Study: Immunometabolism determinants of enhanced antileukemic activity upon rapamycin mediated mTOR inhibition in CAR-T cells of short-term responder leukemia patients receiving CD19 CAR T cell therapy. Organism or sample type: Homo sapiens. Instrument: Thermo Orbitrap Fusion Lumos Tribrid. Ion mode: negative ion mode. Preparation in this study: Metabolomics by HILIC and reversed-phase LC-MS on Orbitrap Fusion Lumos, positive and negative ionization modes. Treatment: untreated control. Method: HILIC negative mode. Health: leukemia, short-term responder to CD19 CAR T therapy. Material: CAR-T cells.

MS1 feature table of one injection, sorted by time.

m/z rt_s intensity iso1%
195.0493 95 9.4e5 8
257.2122 95 7.0e5 15
227.2017 95 6.4e5 14
293.1758 95 7.4e6 20
159.9392 95 1.3e6 11
243.0097 95 5.8e5 -
199.1340 95 5.5e5 11
158.9391 96 1.1e7 2
740.5249 96 7.1e5 47
156.9447 96 6.0e5 -
199.0071 96 2.4e6 10
73.0295 96 1.0e6 -
185.1183 96 5.2e5 10
110.9758 97 2.9e6 -
236.1054 97 1.4e6 14
171.1027 97 1.3e6 10
221.1547 97 1.2e6 13
309.1709 97 8.7e5 15
356.1716 98 9.5e5 19
207.0121 98 9.5e5 12
85.0044 98 1.1e6 -
115.0037 98 6.3e5 5
245.9837 99 5.2e5 -
242.1762 100 9.6e5 13
290.9687 103 1.2e6 13
146.9660 103 3.0e6 -
161.9136 103 9.8e5 -
134.8947 104 5.9e5 -
85.0044 111 1.4e6 -
242.1762 111 6.7e6 15
85.0044 113 8.2e5 -
173.1183 114 5.6e5 11
134.0472 118 1.0e6 -
132.0762 119 3.2e6 -
85.0044 120 8.0e5 -
228.1605 120 8.1e5 13
158.9391 122 8.5e6 -
297.1343 124 2.7e6 15
158.9391 125 9.2e6 -
158.9391 128 8.9e6 -
357.1557 129 7.0e5 19
179.0544 130 6.0e5 -
133.9918 130 6.1e5 -
155.0018 131 1.7e6 -
114.9341 131 5.5e5 -
158.9391 132 9.5e6 -
85.0044 132 1.4e6 -
102.0098 132 1.0e6 -
221.0820 132 6.0e5 12
159.9392 135 1.1e6 -
119.0170 135 1.1e6 -
155.0018 136 1.8e6 -
116.9286 138 9.8e6 -
117.9287 140 1.2e6 -
158.9391 141 9.8e6 -
85.0044 148 8.2e5 -
158.9391 148 9.5e6 -
155.0018 149 1.8e6 -
117.9287 149 1.2e6 8
121.0295 149 6.4e5 -
111.0201 154 3.8e6 5
85.0044 154 8.4e5 -
261.1343 155 6.8e5 13
159.9392 156 1.2e6 -
85.0044 157 8.0e5 -
158.9391 157 9.7e6 -
75.0088 157 8.6e5 -
129.0557 158 1.2e6 -
112.9857 160 1.2e7 -
158.9391 160 9.8e6 -
85.0044 160 1.3e6 -
155.0018 160 1.7e6 -
207.0510 160 5.1e5 -
134.0472 162 8.2e5 -
129.0557 163 1.5e6 8
119.9761 168 1.5e6 -
117.9287 173 1.2e6 -
134.8947 175 5.4e5 -
165.0193 177 5.9e5 10
131.0350 180 8.0e5 7
119.0350 180 1.1e6 -
213.0171 181 7.8e5 -
177.0405 181 5.4e5 -
87.0088 187 1.2e6 -
131.0350 188 8.5e5 -
115.0401 188 7.0e5 -
158.9391 189 9.1e6 -
78.9189 189 3.9e6 -
80.9168 191 4.2e6 -
113.0244 191 1.4e6 -
80.9169 193 4.4e6 -
155.0018 193 1.4e6 -
131.0350 193 7.7e5 -
78.9189 193 4.1e6 -
78.9189 195 4.0e6 -
80.9168 195 4.4e6 -
155.0018 199 1.4e6 -
85.0044 199 1.3e6 -
80.9170 200 2.3e6 -
353.0490 200 1.3e6 19
85.0044 204 8.6e5 -
116.9285 205 9.4e6 -
158.9391 205 9.1e6 -
117.9287 205 1.1e6 -
122.9758 210 5.4e5 -
122.0329 211 5.2e5 -
113.0244 213 7.8e5 -
158.9391 216 9.0e6 -
155.0018 216 1.5e6 -
116.9286 220 9.0e6 -
117.9287 220 1.1e6 -
158.9391 224 8.9e6 -
447.1345 226 6.4e5 20
85.0044 226 1.1e6 -
333.0029 229 9.4e5 -
246.0465 229 7.0e5 11
164.0434 230 1.6e7 9
92.0587 230 2.8e6 7
112.9857 235 1.2e7 -
129.0557 240 1.1e6 7
159.9393 243 1.2e6 -
155.0018 244 1.5e6 -
129.0557 247 1.1e6 -
155.0018 248 1.5e6 -
85.0044 248 7.2e5 -
158.9391 252 8.4e6 -
155.0018 252 1.5e6 -
159.9392 252 1.2e6 -
155.0018 256 1.5e6 -
122.0840 258 1.9e6 -
160.9356 259 1.3e6 -
158.9391 260 8.0e6 -
155.0018 260 1.5e6 -
159.9392 265 1.2e6 -
119.0170 265 1.0e6 -
122.0841 266 4.9e6 -
158.9391 267 7.9e6 -
159.9392 267 1.2e6 -
85.0044 267 1.4e6 -
102.0098 267 1.3e6 -
93.0095 267 6.9e5 -
122.0841 269 5.7e6 -
155.0018 270 1.5e6 -
122.0841 275 6.8e6 -
158.9391 275 7.6e6 -
159.9392 278 1.1e6 -
122.0841 281 7.2e6 -
155.0018 282 1.5e6 -
122.0841 288 7.7e6 -
158.9391 289 7.0e6 -
112.9857 289 1.2e7 -
122.0840 289 8.1e6 -
155.0018 289 1.5e6 -
122.0841 293 8.0e6 -
155.0018 293 1.4e6 -
122.0840 294 8.4e6 -
122.9757 294 5.3e6 -
85.0044 296 9.5e5 -
155.0018 296 1.3e6 -
158.9391 298 6.2e6 -
122.0840 301 8.5e6 -
119.0170 309 7.3e5 -
85.0044 309 7.5e5 -
178.0510 313 1.5e6 -
85.0044 317 8.6e5 -
750.5450 320 1.0e6 -
748.5293 320 6.8e5 51
119.0170 320 6.6e5 -
85.0044 320 7.0e5 -
122.9757 324 6.7e6 -
243.0622 324 2.3e6 10
746.5143 324 5.3e5 -
85.0044 327 6.1e5 -
134.0472 328 7.5e5 -
87.0088 329 5.7e5 -
122.0840 330 1.5e7 6
85.0044 330 6.7e5 -
119.0170 330 6.5e5 -
722.5141 331 1.2e6 45
87.0088 332 6.2e5 -
119.0170 333 6.3e5 -
87.0088 338 6.4e5 -
135.0312 340 1.6e7 6
119.0170 341 6.5e5 -
85.0044 342 9.9e5 -
119.0170 346 7.0e5 -
85.0044 352 1.3e6 -
93.0095 352 5.8e5 -
766.5403 353 1.2e6 50
85.0044 358 8.1e5 -
792.5761 358 7.3e5 44
158.9391 361 5.6e6 -
85.0044 361 6.8e5 -
158.9391 370 5.8e6 -
744.5559 383 1.1e6 -
742.5404 385 5.1e5 -
85.0044 391 1.0e6 -
155.0018 392 1.6e6 -
141.0169 398 1.8e6 -
141.0170 402 1.9e6 -
